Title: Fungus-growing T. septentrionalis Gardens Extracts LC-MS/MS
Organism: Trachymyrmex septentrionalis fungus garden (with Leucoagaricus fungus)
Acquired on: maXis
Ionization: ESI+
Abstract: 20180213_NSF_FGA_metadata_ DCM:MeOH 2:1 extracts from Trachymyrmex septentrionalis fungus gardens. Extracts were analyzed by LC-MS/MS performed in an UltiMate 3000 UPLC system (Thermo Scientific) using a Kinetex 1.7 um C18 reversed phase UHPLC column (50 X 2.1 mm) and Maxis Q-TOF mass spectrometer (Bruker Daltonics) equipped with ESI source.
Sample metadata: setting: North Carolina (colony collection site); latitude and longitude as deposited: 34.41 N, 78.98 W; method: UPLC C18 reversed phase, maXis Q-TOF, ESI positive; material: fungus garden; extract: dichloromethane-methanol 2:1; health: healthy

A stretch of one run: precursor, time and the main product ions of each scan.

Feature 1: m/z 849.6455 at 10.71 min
strong (>30%): 849.6359
medium (5-30%): 118.9658 168.9892 175.9511 192.1721 241.0229 284.2592 366.1229 508.8576 539.9509 569.0114 639.9852 847.5941 847.6599

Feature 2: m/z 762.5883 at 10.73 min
strong (>30%): 762.5865
medium (5-30%): 102.0685 135.9713 306.1243 324.1435 380.2814 448.3431 492.3282 494.3545 538.3380 539.3315 606.4766 650.4624 651.4658

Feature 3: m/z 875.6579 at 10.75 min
strong (>30%): 875.6620
weak (<5%): 177.1311 265.9474 267.0616 277.0035 289.0646 308.2656 309.2840 541.1249 806.3727 810.4883 872.5754 873.1110 873.6132

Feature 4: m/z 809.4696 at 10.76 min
strong (>30%): 809.4637
medium (5-30%): 262.0104 787.4984 805.6138 806.5504 806.6271
weak (<5%): 221.0847 283.0632 285.0801 482.9968 568.9978 593.2672 768.9869 807.5336

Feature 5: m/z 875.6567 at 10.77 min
strong (>30%): 875.6611
weak (<5%): 226.9624 256.1176 359.0626 366.0113 433.3376 568.2261 602.4471 727.0502 749.4452 811.4838 872.1626 873.0676 873.5163

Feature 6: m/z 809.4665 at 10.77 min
strong (>30%): 809.4617
medium (5-30%): 218.9348 805.6100 806.6194 807.6207
weak (<5%): 183.1878 279.1504 295.2360 311.1764 515.3574 763.5615 805.4891 805.6793 807.7994

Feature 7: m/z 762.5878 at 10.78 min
strong (>30%): 762.5931
medium (5-30%): 306.1304 352.1414 426.2065 494.3513 538.3336 604.4407 606.4753 650.4629 651.4636
weak (<5%): 362.1881 474.3170 492.3279 520.3204

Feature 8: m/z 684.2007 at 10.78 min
strong (>30%): 221.0827 341.0139 355.0674 359.0244 429.0860 430.0841
medium (5-30%): 266.9968 281.0514 299.0679 342.0234 343.0139 356.0728 360.0279 431.0869

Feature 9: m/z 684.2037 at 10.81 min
strong (>30%): 149.0419 167.0577 221.0781 225.0418 239.0930 299.0613 341.0143 355.0697 357.0689 359.0250 360.0239 429.0847
medium (5-30%): 281.0497 430.0912

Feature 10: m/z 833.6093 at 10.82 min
strong (>30%): 831.6233 833.6057
medium (5-30%): 285.0915 788.4727
weak (<5%): 684.4225

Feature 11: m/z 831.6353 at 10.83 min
strong (>30%): 831.6287
medium (5-30%): 267.0849 285.0940 683.4307 787.4755
weak (<5%): 150.0439 207.0352 211.0475 221.0796 661.3466 684.4253 685.4420 709.4312 761.4836

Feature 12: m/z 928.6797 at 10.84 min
strong (>30%): 202.0125 252.8713 304.0219 316.1449 357.0578 553.0467 589.4917 704.4147 727.0074 795.0002 799.0403 868.6396 868.7195 926.6752

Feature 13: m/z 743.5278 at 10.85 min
strong (>30%): 687.1365 743.5287
medium (5-30%): 158.9697 159.1259 163.1458 193.0838 252.9074 257.1587 307.1950 399.0681 416.1909 439.1615 703.0252 740.4992

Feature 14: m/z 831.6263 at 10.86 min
strong (>30%): 831.6212
medium (5-30%): 297.1721 683.4240 684.4181 778.4905 787.4846 788.4823 828.1472
weak (<5%): 221.0806 267.0864 285.0963 330.1873 355.0726 597.1036

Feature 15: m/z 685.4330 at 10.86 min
strong (>30%): 201.0321 341.0134 685.4334
medium (5-30%): 162.0144 168.0592 241.9847 309.0132 359.0268 360.0286 445.0017 470.2806 506.3489 564.5178 591.3017

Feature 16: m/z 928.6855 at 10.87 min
strong (>30%): 928.6871
medium (5-30%): 158.9665 176.0583 243.1362 380.1874 511.1636 555.4524 576.4210 625.4086 705.4598 817.5840 867.5479 869.6769 926.8232

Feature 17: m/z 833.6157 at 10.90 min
strong (>30%): 267.0863 831.6318 833.6088
medium (5-30%): 173.0728 221.0818 250.0716 285.0957 397.2240 486.5203 592.3759 695.5024 787.4706 788.4896 831.5439

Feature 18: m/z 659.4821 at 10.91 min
strong (>30%): 591.4988 592.5024
medium (5-30%): 158.9601 172.9788 209.1122 339.1331 423.1446 543.5180 591.4392 593.5054 656.4576 656.5784 656.9664 657.3659

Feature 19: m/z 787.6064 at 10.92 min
strong (>30%): 787.6085
medium (5-30%): 379.0956 785.5811
weak (<5%): 149.1304 173.0618 307.2650 552.9247 555.0478 584.2514 616.7173 636.9810 728.5826 783.5347 784.1116

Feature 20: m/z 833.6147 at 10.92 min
strong (>30%): 831.6336 833.6103
medium (5-30%): 182.9678 198.9706 249.0747 267.0894 285.0946 287.1066 372.2434 392.1696 423.2299 677.3604 697.3635 721.4814

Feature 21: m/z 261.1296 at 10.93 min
strong (>30%): 261.1289
medium (5-30%): 119.0846 136.0822 186.0483 192.9783 203.8491
weak (<5%): 204.0984 251.8959

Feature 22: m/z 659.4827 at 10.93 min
strong (>30%): 591.4932 592.4987
medium (5-30%): 124.0849 175.0322 287.1913 403.7792 543.3503 589.4705 593.2882 593.5114 657.0540
weak (<5%): 317.1545 362.2352 376.2584

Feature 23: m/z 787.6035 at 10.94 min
strong (>30%): 787.5959
medium (5-30%): 163.0345 286.0426 308.8372 440.2855 545.3575 610.4227 654.2816 664.0305 721.6163 722.6018 784.8624 785.5173 786.0192

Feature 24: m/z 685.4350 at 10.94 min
strong (>30%): 685.4324
medium (5-30%): 223.0576 309.0225 333.2718 350.2078 464.2880 505.3381 546.9730 583.5757 592.2944 616.9449 620.1586 682.2772 683.4670

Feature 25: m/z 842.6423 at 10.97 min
strong (>30%): 842.6475
medium (5-30%): 133.0786 175.0140 204.9863 230.1091 266.9770 381.0246 402.2110 583.0335 699.9294 731.5322 772.6139 839.5768 840.6349

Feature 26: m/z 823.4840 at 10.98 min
strong (>30%): 823.4804
medium (5-30%): 161.0190 176.0433 205.0480 251.9013 262.2464 479.0280 481.2206 619.5565 622.4196 760.5842 820.5404 821.0599 821.5711

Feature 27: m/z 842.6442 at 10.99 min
strong (>30%): 842.6396
medium (5-30%): 166.0946 261.1260 287.1195 348.9850 536.9750 641.4711 642.4929 713.4827 728.4985 730.5215 771.6589 840.6391 840.6811

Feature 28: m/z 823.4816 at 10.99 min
strong (>30%): 823.4848
medium (5-30%): 158.9581 418.4272 435.1128 465.1585 567.2181 667.0157 686.4343 687.1497 738.9298 752.9036 757.5064 787.5923 821.5724

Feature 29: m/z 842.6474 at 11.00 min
strong (>30%): 842.6480
medium (5-30%): 161.1412 730.5135 730.5687 731.5260 741.0572 840.6250
weak (<5%): 175.1463 283.9807 349.1964 397.2256 539.0636 641.0009 771.5130

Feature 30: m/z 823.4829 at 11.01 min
strong (>30%): 823.4853
medium (5-30%): 169.0386 174.9531 179.0284 221.0700 226.9546 349.0699 414.0556 480.3282 686.4398 687.5366 702.9379 756.4637 820.5471

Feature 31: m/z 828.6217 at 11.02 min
strong (>30%): 391.2714 828.6237
medium (5-30%): 120.9899 180.1010 243.0529 267.1538 296.9877 393.2777 575.4149 576.4011 824.4902 825.4776 826.0883 826.5157

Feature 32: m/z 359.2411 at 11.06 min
strong (>30%): 359.2381
medium (5-30%): 173.1051 222.8823 289.0508

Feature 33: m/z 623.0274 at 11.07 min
strong (>30%): 478.0045 540.0024 558.0079 623.0287
medium (5-30%): 289.9450 351.9531 352.9410 354.0290 393.9754 415.9700 455.9852 475.9891 478.9842 541.0131

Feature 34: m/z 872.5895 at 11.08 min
strong (>30%): 115.1042 369.2128 380.0474 480.3255 496.9533 522.3245 564.4509 612.5135 670.9834 741.0146 757.4161 820.9403 829.1059 833.9805

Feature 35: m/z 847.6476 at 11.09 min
strong (>30%): 843.6373 844.6573 847.6373
medium (5-30%): 173.0768 305.2190 350.7346 355.0715 492.3233 708.9379 731.5396 842.6601 844.6006 845.6127 845.6484

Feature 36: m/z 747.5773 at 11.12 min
strong (>30%): 747.5712
medium (5-30%): 635.4445 636.4536 745.5554
weak (<5%): 393.1786 411.1891 521.2945 523.3121 524.3214 633.4270 634.4255 635.3494 637.4622 744.5810

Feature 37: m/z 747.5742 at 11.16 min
strong (>30%): 745.5541 747.5742
medium (5-30%): 521.3083 522.3077 633.4280 634.4308 635.4421 743.5712 745.4844
weak (<5%): 222.9740 636.4421

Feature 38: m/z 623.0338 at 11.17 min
strong (>30%): 476.0001 477.9870 540.0138 623.0322
medium (5-30%): 267.9389 289.9482 292.9255 331.9544 373.9630 393.9698 413.9809 415.9871 455.9882 558.0164

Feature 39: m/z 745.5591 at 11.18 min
strong (>30%): 745.5554
medium (5-30%): 241.0752 521.2968 633.4260 634.4434 635.4639
weak (<5%): 158.9626 503.2986 522.3177 523.3206 635.4399 635.5150 636.4547 743.5106

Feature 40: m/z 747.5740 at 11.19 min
strong (>30%): 745.5697 747.5822
medium (5-30%): 633.4333 635.4529
weak (<5%): 281.0643 409.1807 503.2936 521.3077 522.2300 634.4416 636.4147 636.4531 744.1696 744.5283

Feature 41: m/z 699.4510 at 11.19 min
strong (>30%): 699.4467
medium (5-30%): 163.0232 195.9872 226.9505 246.0462 249.1352 355.0855 437.0768 577.5043 584.0891 679.0479 697.1044 697.3298 697.4340

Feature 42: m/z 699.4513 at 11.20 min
strong (>30%): 699.4537
medium (5-30%): 163.0284 168.9584 169.0206 226.9553 281.1243 324.9026 365.0685 391.0411 529.3276 530.3373 588.9874 695.3535 697.4310

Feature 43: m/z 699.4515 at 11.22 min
strong (>30%): 699.4501
medium (5-30%): 147.1176 245.0891 261.1251 281.0472 290.2156 519.0004 530.3370 555.9706 561.2657 587.0851 629.5616 678.4567 696.4519

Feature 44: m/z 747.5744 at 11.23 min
strong (>30%): 745.5589 747.5710
medium (5-30%): 521.3067 633.4318 634.4335 635.4418 636.4647
weak (<5%): 522.3162

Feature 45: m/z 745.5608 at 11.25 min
strong (>30%): 745.5599
medium (5-30%): 503.3033 521.3127 633.4315 634.4243 743.5245
weak (<5%): 195.0071 286.8352 432.5298 522.2903 523.3290 635.4444 743.0612 743.5797

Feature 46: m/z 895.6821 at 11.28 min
strong (>30%): 895.6826
medium (5-30%): 181.0510 215.0597 221.0487 226.0407 310.2839 333.2666 487.1077 611.0137 758.0025 810.9507 893.3491
weak (<5%): 393.2774 464.8060

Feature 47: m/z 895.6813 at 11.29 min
strong (>30%): 895.6755
medium (5-30%): 200.0049 226.9547 231.1934 265.9572 283.2644 305.0208 333.0231 432.2084 691.4791 716.7299 726.9839 760.2662 893.3815

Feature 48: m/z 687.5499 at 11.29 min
strong (>30%): 685.4305
medium (5-30%): 195.0129 217.0810 229.0862 279.0087 357.0613 429.0911 505.2869 505.3505 532.2922 552.3517 618.5320 685.3686 685.5270

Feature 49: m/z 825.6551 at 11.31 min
strong (>30%): 106.9655 160.9937 172.9712 207.0187 247.1372 303.1971 369.0907 447.0283 561.4863 687.4412 718.9317 742.8931 823.4758 823.5387

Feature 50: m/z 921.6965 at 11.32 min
strong (>30%): 921.7037
medium (5-30%): 159.9677 309.2720 361.0016 451.9229 594.9534
weak (<5%): 230.0050 328.2348 435.1565 504.4462 622.9964 735.4172 785.1383 918.3996

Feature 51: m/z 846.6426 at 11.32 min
strong (>30%): 846.6445
medium (5-30%): 125.0790 156.9854 167.0512 279.0858 342.9742 365.1406 444.9469 574.4634 591.4969 604.4520 605.4420 622.3811 813.4848

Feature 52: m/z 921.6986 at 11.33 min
strong (>30%): 184.9801 226.9617 321.9454 326.9812 528.0282 583.3036 723.4819 765.4926 785.5979 788.1617 851.5403 918.2130 919.3987 919.6956

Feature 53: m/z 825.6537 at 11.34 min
strong (>30%): 200.9479 221.0906 256.0673 284.2608 298.8391 387.2214 391.2826 473.0632 641.5118 653.5496 655.4373 740.9344 768.4852 781.1226

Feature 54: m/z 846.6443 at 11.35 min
strong (>30%): 846.6519
medium (5-30%): 162.0632 207.0309 309.2731 323.0182 383.0555 629.0321 680.9881 690.5440 735.5320 775.0895 842.2838 843.5625 844.5575

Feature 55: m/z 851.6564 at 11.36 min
strong (>30%): 851.6609
medium (5-30%): 200.9538 369.3470 479.1982
weak (<5%): 175.0707 266.0107 320.1829 342.9753 704.0236 714.9990 735.5312 832.6652 847.6210 848.6615

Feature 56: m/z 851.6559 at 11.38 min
strong (>30%): 851.6580
medium (5-30%): 177.0518 309.2675 700.4549 713.4769 847.6475 850.0889
weak (<5%): 157.1142 286.1583 311.2829 469.0977 763.5120 808.9951 814.5282

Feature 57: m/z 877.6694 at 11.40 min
strong (>30%): 877.6784
medium (5-30%): 117.9544 163.1434 219.0202 226.9435 230.9979 373.2601 446.1578 494.1259 605.0078 609.0224 650.9805 655.4816 876.1417

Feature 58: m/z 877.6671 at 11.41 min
strong (>30%): 877.6755
weak (<5%): 133.0531 199.1413 243.0569 311.2807 383.8632 453.0146 462.9906 511.3201 514.9445 686.3597 809.5729 810.6547 871.1973

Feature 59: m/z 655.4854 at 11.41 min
strong (>30%): 287.1964 315.2235 343.2547 655.4925
medium (5-30%): 167.9902 288.1976 356.2433 357.2021 363.2863 392.2867 413.2719 419.9851 490.3356 533.1120

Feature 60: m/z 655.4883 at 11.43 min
strong (>30%): 287.1950 655.4862
medium (5-30%): 189.1650 288.1947 307.2278 310.1732 315.2157 337.0287 343.2563 391.2934 413.2629 476.9797 566.2651 653.2969
